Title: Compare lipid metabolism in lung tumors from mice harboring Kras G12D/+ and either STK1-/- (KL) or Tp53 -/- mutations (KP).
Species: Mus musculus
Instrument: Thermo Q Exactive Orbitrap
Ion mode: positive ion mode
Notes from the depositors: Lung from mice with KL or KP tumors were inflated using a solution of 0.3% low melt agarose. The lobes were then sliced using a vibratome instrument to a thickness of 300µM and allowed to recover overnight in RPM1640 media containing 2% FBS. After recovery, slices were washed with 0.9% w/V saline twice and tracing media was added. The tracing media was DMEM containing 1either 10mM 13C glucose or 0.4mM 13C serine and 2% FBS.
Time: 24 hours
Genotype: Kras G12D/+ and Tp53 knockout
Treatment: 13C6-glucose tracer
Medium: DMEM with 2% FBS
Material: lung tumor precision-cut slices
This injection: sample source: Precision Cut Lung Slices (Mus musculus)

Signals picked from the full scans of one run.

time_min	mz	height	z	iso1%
11.77	923.779	1.3e6	-	-
11.77	719.638	1.3e6	-	-
11.77	708.566	9.8e5	-	-
11.78	928.833	4.2e6	1	62
11.78	1425.063	2.3e6	1	69
11.78	701.544	1.6e6	-	-
11.78	700.540	1.4e6	-	-
11.78	934.822	1.1e6	-	-
11.79	841.577	6.9e6	1	36
11.79	693.516	6.5e6	1	41
11.79	1422.053	5.7e6	1	83
11.79	770.569	5.2e6	1	44
11.79	757.542	3.5e6	-	-
11.79	762.600	2.1e6	-	-
11.79	900.801	1.9e6	-	-
11.79	859.593	1.6e6	-	-
11.79	752.521	1.5e6	-	-
11.79	920.770	1.0e6	-	-
11.79	699.537	1.0e6	-	-
11.79	835.789	8.9e5	-	-
11.80	766.574	6.7e6	1	73
11.80	873.764	5.0e6	1	54
11.80	947.780	3.6e6	-	-
11.80	822.601	3.6e6	1	64
11.80	746.511	2.0e6	1	42
11.80	860.806	1.7e6	1	62
11.80	798.583	1.5e6	-	-
11.80	860.598	1.4e6	1	55
11.80	839.561	1.2e6	-	-
11.80	804.573	1.2e6	-	-
11.80	707.563	8.5e5	-	-
11.80	728.522	7.9e5	-	-
11.81	870.754	3.8e6	1	68
11.81	549.487	2.1e6	-	-
11.81	949.793	1.6e6	1	78
11.81	556.530	1.3e6	-	-
11.82	816.602	8.4e6	-	-
11.82	823.625	8.1e6	1	36
11.82	828.550	4.2e6	1	46
11.82	946.785	2.5e6	-	-
